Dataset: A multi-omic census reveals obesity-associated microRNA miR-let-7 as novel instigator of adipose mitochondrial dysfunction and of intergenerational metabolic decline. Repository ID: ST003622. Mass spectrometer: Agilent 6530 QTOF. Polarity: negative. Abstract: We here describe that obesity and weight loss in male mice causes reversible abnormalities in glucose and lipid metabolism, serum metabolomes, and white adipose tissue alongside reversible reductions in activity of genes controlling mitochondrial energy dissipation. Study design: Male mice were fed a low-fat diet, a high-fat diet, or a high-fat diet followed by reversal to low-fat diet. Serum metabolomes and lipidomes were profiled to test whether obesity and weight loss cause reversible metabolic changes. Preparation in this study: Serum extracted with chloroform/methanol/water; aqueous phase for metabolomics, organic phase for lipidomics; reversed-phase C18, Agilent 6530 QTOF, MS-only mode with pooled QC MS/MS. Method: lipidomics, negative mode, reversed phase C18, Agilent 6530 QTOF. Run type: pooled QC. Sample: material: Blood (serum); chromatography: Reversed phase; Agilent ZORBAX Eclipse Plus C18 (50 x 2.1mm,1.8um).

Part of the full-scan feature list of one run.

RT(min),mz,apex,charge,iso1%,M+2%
1.45,303.005,1.1e3,-,-,-
1.46,221.021,2.0e3,-,-,-
1.46,401.136,1.6e3,-,-,-
1.46,337.230,1.4e3,-,-,-
1.46,454.266,3.2e3,-,-,-
1.46,425.272,2.2e3,-,-,-
1.46,239.122,1.2e3,-,-,-
1.47,132.870,1.4e3,-,-,-
1.47,650.368,1.1e3,-,-,-
1.49,536.266,2.1e3,-,-,-
1.49,423.149,1.3e3,-,-,-
1.49,202.040,1.2e3,-,-,-
1.50,359.001,1.4e3,-,-,-
1.51,171.099,1.6e3,-,-,-
1.51,631.377,1.2e3,-,-,-
1.53,389.194,2.0e3,-,-,-
1.53,225.011,1.9e3,-,-,-
1.54,511.365,2.8e3,1,44,-
1.55,387.275,2.3e3,1,33,-
1.55,291.011,1.8e3,-,-,-
1.55,337.218,1.2e3,-,-,-
1.56,353.204,2.3e3,1,37,-
1.56,292.028,1.4e3,-,-,-
1.57,376.104,1.9e3,-,-,-
1.57,159.979,1.8e3,-,-,-
1.58,436.284,1.8e3,-,-,-
1.59,203.030,1.2e3,-,-,-
1.59,240.976,1.1e3,-,-,-
1.60,130.946,1.1e3,-,-,-
1.61,422.142,1.4e3,-,-,-
1.61,233.030,2.5e3,-,-,-
1.61,197.965,2.4e3,-,-,-
1.61,331.190,1.9e3,1,32,-
1.61,667.354,1.1e3,-,-,-
1.62,216.940,2.3e3,-,-,-
1.62,566.382,2.1e3,-,-,-
1.62,146.976,1.1e3,-,-,-
1.63,239.060,1.6e3,-,-,-
1.64,382.294,1.5e3,1,38,-
1.64,411.259,1.2e3,-,-,-
1.64,542.324,1.2e3,-,-,-
1.65,158.940,1.7e3,-,-,-
1.65,379.249,1.4e3,-,-,-
1.66,585.347,2.8e3,1,53,-
1.66,134.867,1.6e3,-,-,-
1.66,703.005,1.5e3,-,-,-
1.66,361.164,1.1e3,-,-,-
1.66,113.074,3.1e3,-,-,-
1.66,309.179,2.7e3,-,-,-
1.66,174.004,2.7e3,-,-,-
1.66,213.188,1.9e3,-,-,-
1.66,219.005,1.5e3,-,-,-
1.66,423.148,1.5e3,-,-,-
1.66,422.149,1.3e3,-,-,-
1.66,337.221,1.3e3,-,-,-
1.67,374.995,2.8e3,-,-,-
1.67,375.181,1.1e3,-,-,-
1.68,665.381,1.2e3,-,-,-
1.69,541.319,2.1e3,-,-,-
1.69,373.015,1.7e3,-,-,-
1.69,239.063,1.6e3,-,-,-
1.69,291.202,1.5e3,-,-,-
1.69,594.375,1.4e3,-,-,-
1.70,538.999,1.7e3,-,-,-
1.70,253.140,1.1e3,-,-,-
1.71,627.019,1.7e3,-,-,-
1.71,337.228,1.3e3,-,-,-
1.74,422.143,1.7e3,-,-,-
1.74,448.178,1.2e3,-,-,-
1.75,423.272,1.7e3,-,-,-
1.75,397.229,1.5e3,-,-,-
1.75,687.411,1.3e3,-,-,-
1.75,421.158,3.2e3,-,-,-
1.75,407.316,1.2e3,-,-,-
1.76,195.084,1.5e3,-,-,-
1.77,138.022,1.9e3,-,-,-
1.77,430.158,1.4e3,-,-,-
1.79,401.135,1.8e3,-,-,-
1.80,423.149,1.4e3,-,-,-
1.80,219.008,1.3e3,-,-,-
1.80,764.434,1.2e3,1,51,-
1.80,482.153,1.2e3,-,-,-
1.80,337.235,1.4e3,-,-,-
1.80,240.978,1.4e3,-,-,-
1.80,195.997,1.1e3,-,-,-
1.81,225.006,3.3e3,-,-,-
1.81,171.138,1.4e3,-,-,-
1.81,352.215,1.1e3,-,-,-
1.82,828.388,3.3e3,-,-,-
1.82,275.204,2.9e3,-,-,-
1.82,181.012,1.6e3,-,-,-
1.82,762.356,1.4e3,-,-,-
1.82,134.049,1.2e3,-,-,-
1.82,431.178,1.2e3,-,-,-
1.83,822.372,3.0e3,-,-,-
1.83,269.094,1.5e3,-,-,-
1.83,910.390,1.4e3,-,-,-
1.83,419.256,1.3e3,-,-,-
1.83,640.343,1.3e3,-,-,-
1.83,202.039,1.2e3,-,-,-
1.84,422.135,1.7e3,-,-,-
1.84,223.140,1.4e3,-,-,-
1.84,620.333,1.1e3,-,-,-
1.85,636.351,3.2e3,1,44,-
1.85,358.299,3.0e3,1,27,-
1.85,904.373,2.1e3,1,48,-
1.85,1269.745,2.1e3,1,68,33
1.85,253.034,1.7e3,-,-,-
1.85,560.335,1.6e3,-,-,-
1.85,829.391,1.3e3,1,46,-
1.85,303.002,1.3e3,-,-,-
1.85,1351.747,1.2e3,1,79,-
1.85,358.296,3.2e3,1,26,-
1.85,475.213,2.7e3,1,30,-
1.85,301.006,2.6e3,-,-,-
1.85,155.004,2.1e3,-,-,-
1.85,197.052,2.0e3,-,-,-
1.85,375.180,1.4e3,-,-,-
1.85,203.029,1.2e3,-,-,-
1.85,557.333,1.2e3,-,-,-
1.86,292.032,2.1e3,-,-,-
1.86,463.290,1.5e3,1,32,-
1.86,559.341,1.3e3,-,-,-
1.86,171.136,1.3e3,-,-,-
1.86,352.213,1.2e3,-,-,-
1.86,584.582,1.1e3,-,-,-
1.86,449.152,1.1e3,-,-,-
1.87,389.283,2.5e3,1,28,-
1.87,568.360,1.7e3,1,47,-
1.87,612.388,1.7e3,-,-,-
1.87,179.016,1.2e3,-,-,-
1.87,561.338,1.1e3,-,-,-
1.88,389.291,2.7e3,-,-,-
1.88,642.396,2.3e3,-,-,-
1.88,172.032,1.4e3,-,-,-
1.88,239.072,1.1e3,-,-,-
1.89,747.388,2.6e3,1,35,-
1.89,101.004,1.9e3,-,-,-
1.89,823.371,1.4e3,-,-,-
1.89,183.007,1.1e3,-,-,-
1.90,221.024,2.6e3,-,-,-
1.90,291.010,2.2e3,-,-,-
1.90,333.206,2.1e3,-,-,-
1.90,643.389,1.8e3,1,55,-
1.90,283.036,1.8e3,-,-,-
1.90,431.173,1.1e3,-,-,-
1.90,437.290,2.4e3,1,30,-
1.90,195.086,2.0e3,-,-,-
1.90,300.010,1.9e3,-,-,-
1.90,559.348,1.1e3,-,-,-
1.91,335.035,1.6e3,-,-,-
1.91,219.006,1.5e3,-,-,-
1.91,511.363,1.5e3,-,-,-
1.92,461.293,1.7e3,1,42,-
1.92,269.093,1.5e3,-,-,-
1.92,203.031,1.3e3,-,-,-
1.92,291.199,1.2e3,-,-,-
1.92,297.084,1.1e3,-,-,-
1.93,337.230,1.4e3,-,-,-
1.93,497.295,1.3e3,-,-,-
1.93,321.003,1.1e3,-,-,-
1.93,509.342,1.1e3,-,-,-
1.95,155.007,1.9e3,-,-,-
1.95,563.319,1.3e3,-,-,-
1.95,293.049,1.2e3,-,-,-
1.95,388.032,1.2e3,-,-,-
1.95,299.206,2.2e3,-,-,-
1.95,282.254,1.2e3,-,-,-
1.96,233.029,2.0e3,-,-,-
1.97,422.140,1.7e3,-,-,-
1.98,309.182,2.1e3,-,-,-
1.98,340.128,1.8e3,-,-,-
1.99,239.204,2.3e3,-,-,-
1.99,219.006,1.5e3,-,-,-
1.99,232.978,1.9e3,-,-,-
1.99,277.187,1.4e3,-,-,-
2.00,359.002,1.5e3,-,-,-
2.01,401.138,1.8e3,-,-,-
2.01,277.184,1.6e3,-,-,-
2.01,311.170,1.2e3,-,-,-
2.02,421.262,1.3e3,-,-,-
2.03,221.018,2.0e3,-,-,-
2.03,241.219,1.7e3,-,-,-
2.04,609.397,3.1e3,1,27,-
2.04,233.029,2.1e3,-,-,-
2.04,500.176,1.3e3,-,-,-
2.04,703.005,1.1e3,-,-,-
2.04,217.126,2.3e3,-,-,-
2.04,202.034,1.3e3,-,-,-
2.04,335.036,1.3e3,-,-,-
2.05,155.008,1.6e3,-,-,-
2.07,240.061,1.7e3,-,-,-
2.07,253.139,1.3e3,-,-,-
2.08,239.201,1.6e3,-,-,-
2.08,315.078,1.3e3,-,-,-
2.08,195.996,1.3e3,-,-,-
2.08,300.013,1.2e3,-,-,-
2.09,543.297,1.1e3,-,-,-
2.09,314.083,2.0e3,-,-,-
2.09,385.192,2.0e3,-,-,-
